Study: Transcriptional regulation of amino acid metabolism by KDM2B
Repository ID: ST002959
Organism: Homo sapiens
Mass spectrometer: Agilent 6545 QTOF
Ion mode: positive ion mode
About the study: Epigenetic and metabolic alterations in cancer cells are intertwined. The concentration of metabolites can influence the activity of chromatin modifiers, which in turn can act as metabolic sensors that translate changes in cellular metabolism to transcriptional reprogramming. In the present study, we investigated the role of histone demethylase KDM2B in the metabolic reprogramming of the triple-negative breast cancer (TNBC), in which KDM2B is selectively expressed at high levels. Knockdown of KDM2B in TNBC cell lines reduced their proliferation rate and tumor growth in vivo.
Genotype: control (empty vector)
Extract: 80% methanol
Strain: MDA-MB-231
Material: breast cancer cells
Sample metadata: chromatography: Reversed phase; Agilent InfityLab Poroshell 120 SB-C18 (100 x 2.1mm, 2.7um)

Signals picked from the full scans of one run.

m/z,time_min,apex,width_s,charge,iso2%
115.0390,1.76,2.0e5,5,-,-
360.2413,1.76,1.9e5,12,-,-
500.1525,1.76,1.7e5,3,-,-
405.2075,1.77,1.6e6,4,1,4
175.0895,1.77,1.3e6,28,-,-
348.1391,1.77,1.1e6,4,-,-
529.9831,1.77,8.0e5,15,-,-
444.0303,1.77,8.0e5,18,-,-
169.0351,1.77,7.8e5,4,-,-
428.0361,1.77,7.0e5,16,-,-
160.1441,1.77,6.7e5,4,-,-
320.1441,1.77,4.9e5,4,-,-
157.0127,1.77,4.7e5,4,-,-
206.1014,1.77,4.4e5,6,-,-
143.0335,1.77,3.2e5,12,-,-
422.0353,1.77,3.1e5,12,-,-
420.0552,1.77,3.0e5,6,-,-
410.0253,1.77,2.2e5,4,-,-
608.0875,1.77,2.1e5,14,-,-
466.0127,1.77,2.0e5,10,-,-
450.0180,1.77,1.6e5,10,-,-
236.9972,1.78,1.5e6,6,-,-
147.0283,1.78,1.1e6,4,-,-
139.0021,1.78,1.1e6,5,-,-
407.0415,1.78,5.8e5,5,1,-
366.0958,1.78,5.7e5,5,1,-
230.9894,1.78,5.1e5,6,1,-
382.1266,1.78,4.0e5,5,1,-
111.0077,1.78,3.8e5,6,-,-
221.0583,1.78,3.5e5,4,-,-
509.0055,1.78,3.1e5,24,1,-
429.0246,1.78,2.7e5,4,-,-
267.1001,1.79,1.3e6,4,-,-
349.1228,1.79,5.1e5,6,1,-
291.9500,1.79,1.9e5,7,-,-
155.0809,1.79,1.9e5,4,-,-
258.9795,1.79,1.9e5,6,-,-
94.0654,1.79,1.6e5,15,-,-
98.9844,1.81,1.6e6,13,-,-
187.1258,1.81,6.4e5,28,-,-
180.6245,1.81,2.2e5,15,-,-
321.1285,1.81,2.1e5,5,-,-
302.1340,1.81,2.1e5,6,-,-
405.0084,1.81,1.6e5,13,-,-
303.1840,1.82,9.1e5,6,-,-
174.1118,1.82,8.0e5,3,-,-
248.1485,1.82,5.9e5,4,-,-
531.1362,1.82,5.8e5,5,1,-
180.0862,1.82,2.7e5,16,-,-
198.0967,1.82,2.2e5,11,-,-
98.0602,1.82,1.8e5,40,-,-
304.1127,1.83,6.4e5,5,1,-
104.1070,1.83,4.7e5,10,-,-
297.1107,1.83,3.2e5,4,1,-
245.0763,1.83,3.1e5,6,-,-
208.0633,1.83,2.6e5,5,-,-
326.0947,1.83,2.3e5,5,-,-
173.9844,1.83,1.6e5,23,-,-
234.0963,1.84,1.3e6,6,-,-
436.1480,1.84,6.8e5,4,1,-
120.9659,1.84,3.4e5,7,-,-
142.9477,1.84,2.4e5,6,-,-
592.9401,1.84,2.0e5,13,-,-
200.9318,1.84,2.0e5,15,-,-
134.0596,1.85,6.6e5,4,-,-
606.9178,1.85,6.6e5,25,1,-
154.0856,1.85,6.0e5,4,-,-
196.0768,1.85,5.7e5,4,-,-
119.0854,1.85,3.7e5,26,-,-
514.1075,1.85,3.7e5,6,1,-
186.0756,1.85,2.1e5,8,-,-
209.0964,1.85,1.9e5,4,-,-
175.9847,1.85,1.7e5,19,-,-
452.1325,1.85,1.6e5,9,-,-
195.9764,1.86,4.3e5,9,-,-
526.9525,1.86,1.6e5,11,1,-
178.9498,1.86,1.6e5,7,-,-
129.1022,1.88,4.5e5,6,-,-
134.9962,1.88,3.9e5,5,-,-
202.1795,1.88,3.0e5,4,-,-
278.5714,1.88,2.3e5,6,-,-
136.9527,1.88,2.2e5,13,-,-
500.1177,1.88,2.1e5,6,1,-
167.9714,1.88,2.1e5,5,-,-
337.1591,1.88,1.6e5,5,-,-
156.0763,1.89,1.6e6,4,-,-
310.0946,1.89,1.2e6,6,1,-
158.0807,1.90,3.0e5,42,-,-
139.0860,1.90,2.0e5,3,-,-
198.2085,1.91,5.9e5,52,2,-
290.1336,1.91,5.2e5,6,-,-
143.0336,1.91,2.3e5,31,-,-
256.0810,1.91,1.7e5,6,-,-
314.0834,1.92,1.6e6,7,-,-
332.0748,1.92,4.5e5,4,1,-
360.1389,1.92,3.4e5,6,-,-
483.9911,1.92,2.6e5,24,-,-
209.1384,1.92,2.3e5,3,-,-
201.1227,1.92,2.3e5,14,-,-
106.0499,1.92,1.9e5,28,-,-
757.0879,1.92,1.6e5,9,-,-
187.1073,1.93,1.4e6,3,-,-
303.0554,1.93,9.6e5,6,1,-
312.0670,1.93,9.5e5,4,-,-
174.0134,1.93,7.7e5,8,-,-
250.0375,1.93,7.6e5,8,1,-
426.0961,1.93,6.0e5,10,1,-
107.0704,1.93,3.4e5,6,-,-
379.1267,1.93,3.3e5,5,-,-
414.4191,1.93,2.5e5,53,-,-
186.0579,1.93,2.3e5,5,-,-
689.9556,1.93,2.1e5,7,1,-
272.0191,1.93,1.9e5,4,-,-
212.0886,1.93,1.6e5,3,-,-
175.1071,1.95,1.4e6,4,1,-
124.0967,1.95,5.3e5,5,-,-
797.2438,1.95,5.1e5,3,1,-
410.1157,1.95,5.1e5,4,1,-
232.0120,1.95,3.1e5,8,-,-
409.1377,1.95,2.3e5,4,-,-
215.1383,1.95,1.9e5,19,-,-
246.1442,1.95,1.8e5,4,-,-
262.0008,1.95,1.7e5,8,-,-
420.1965,1.95,1.6e5,7,-,-
96.0423,1.96,1.1e6,6,-,-
229.9742,1.96,7.5e5,7,1,-
265.0842,1.96,7.0e5,6,-,-
260.9926,1.96,6.1e5,8,-,-
168.0053,1.96,4.7e5,5,-,-
359.0165,1.96,3.3e5,5,1,-
539.1593,1.96,1.9e5,3,-,-
192.0320,1.96,1.9e5,4,-,-
274.9716,1.96,1.9e5,7,-,-
365.2540,1.96,1.8e5,6,-,-
442.0539,1.96,1.8e5,3,-,-
204.1338,1.97,3.5e5,4,-,-
343.0438,1.97,2.7e5,5,-,-
139.0498,1.98,4.5e5,5,-,-
437.1324,1.98,2.6e5,5,-,-
238.0738,1.98,1.8e5,4,-,-
440.0967,1.99,1.2e6,8,1,-
291.1180,1.99,1.8e5,4,-,-
468.0648,1.99,1.6e5,10,-,-
120.0654,2.00,1.2e6,37,-,-
184.0573,2.00,1.2e6,3,-,-
178.0856,2.00,2.7e5,8,-,-
241.1541,2.00,1.9e5,9,-,-
323.0901,2.01,9.7e5,6,1,-
208.0631,2.01,6.2e5,5,1,-
207.1331,2.01,2.2e5,4,-,-
199.6229,2.01,2.1e5,5,-,-
118.9789,2.01,2.1e5,21,-,-
487.1151,2.03,9.9e5,6,1,8
402.0925,2.03,8.9e5,3,-,-
164.9840,2.03,6.5e5,24,-,-
348.0695,2.03,4.3e5,6,1,-
181.9865,2.03,4.3e5,19,-,-
297.1073,2.03,3.8e5,4,-,-
120.9808,2.03,3.5e5,18,-,-
247.0918,2.03,2.2e5,10,-,-
341.0951,2.03,1.8e5,4,-,-
181.0524,2.04,4.1e5,5,-,-
248.1484,2.04,3.0e5,4,-,-
234.0343,2.05,3.2e5,6,-,-
319.1129,2.05,2.2e5,5,-,-
230.1857,2.06,8.1e5,5,1,-
144.0651,2.06,8.1e5,12,-,-
155.0811,2.06,4.7e5,5,-,-
340.0802,2.06,3.3e5,5,-,-
251.1230,2.06,3.1e5,6,-,-
269.1601,2.06,2.8e5,3,-,-
125.0707,2.06,2.8e5,5,-,-
139.0862,2.06,2.4e5,169,-,-
324.0854,2.06,2.1e5,3,-,-
137.0708,2.06,1.9e5,10,-,-
163.0596,2.06,1.7e5,9,-,-
102.0551,2.07,1.6e6,10,-,-
312.1179,2.07,1.1e6,4,1,-
322.1053,2.07,4.2e5,3,-,-
334.0422,2.07,3.2e5,5,2,-
667.0763,2.07,3.0e5,5,-,-
420.5882,2.07,2.7e5,4,2,-
289.9953,2.07,2.7e5,5,-,-
587.0353,2.07,2.5e5,5,2,-
310.0857,2.07,2.4e5,7,-,-
919.2323,2.07,2.2e5,4,2,-
274.0222,2.07,2.1e5,5,-,-
276.1183,2.07,2.0e5,5,-,-
802.2203,2.07,1.9e5,3,1,-
484.1158,2.07,1.7e5,5,-,-
423.0974,2.07,1.6e5,5,-,-
602.1843,2.07,1.6e5,7,-,-
749.9763,2.07,1.6e5,3,-,-
338.1006,2.08,5.1e5,5,-,-
326.0557,2.08,3.6e5,6,2,-
666.0690,2.08,2.7e5,5,-,-
306.1287,2.08,1.7e5,5,-,-
288.9875,2.09,3.5e5,5,-,-
417.0916,2.09,2.2e5,5,-,-
275.0076,2.09,1.9e5,5,-,-
